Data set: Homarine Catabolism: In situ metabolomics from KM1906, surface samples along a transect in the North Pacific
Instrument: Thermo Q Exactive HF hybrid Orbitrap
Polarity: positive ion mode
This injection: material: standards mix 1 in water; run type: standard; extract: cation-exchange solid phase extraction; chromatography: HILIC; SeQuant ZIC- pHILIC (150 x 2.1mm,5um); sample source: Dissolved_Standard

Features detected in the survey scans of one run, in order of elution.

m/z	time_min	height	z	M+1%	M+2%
273.127	0.11	9.7e4	-	-	-
124.051	0.11	7.5e4	-	-	-
354.994	0.11	7.4e4	-	-	-
60.082	0.11	5.5e4	-	-	-
73.066	0.13	5.4e4	-	-	-
158.094	0.13	5.3e4	-	-	-
107.071	0.13	4.0e4	-	-	-
132.122	0.14	1.1e5	-	-	-
93.022	0.14	9.3e4	-	-	-
133.134	0.14	5.9e4	-	-	-
368.426	0.14	5.6e4	-	-	-
172.153	0.14	5.4e4	-	-	-
142.159	0.14	4.4e4	-	-	-
112.089	0.14	4.1e4	-	-	-
150.128	0.14	3.6e4	-	-	-
73.079	0.14	3.4e4	-	-	-
199.054	0.14	3.2e4	-	-	-
106.066	0.14	2.9e4	-	-	-
473.113	0.14	2.3e4	-	-	-
423.157	0.16	4.7e4	-	-	-
149.014	0.16	3.4e4	-	-	-
388.212	0.16	3.1e4	-	-	-
452.295	0.16	3.0e4	-	-	-
107.086	0.16	2.9e4	-	-	-
82.066	0.16	2.7e4	-	-	-
436.343	0.17	6.6e4	-	-	-
354.099	0.17	5.5e4	-	-	-
103.132	0.17	4.2e4	-	-	-
208.191	0.17	3.5e4	-	-	-
460.270	0.17	3.4e4	-	-	-
95.069	0.17	3.3e4	-	-	-
172.133	0.17	2.8e4	-	-	-
155.154	0.17	2.4e4	-	-	-
108.081	0.19	6.6e4	-	-	-
66.035	0.19	5.4e4	-	-	-
428.276	0.19	2.7e4	-	-	-
426.157	0.19	2.4e4	-	-	-
257.153	0.20	1.0e5	-	-	-
312.230	0.20	4.8e4	-	-	-
708.513	0.20	3.9e4	-	-	-
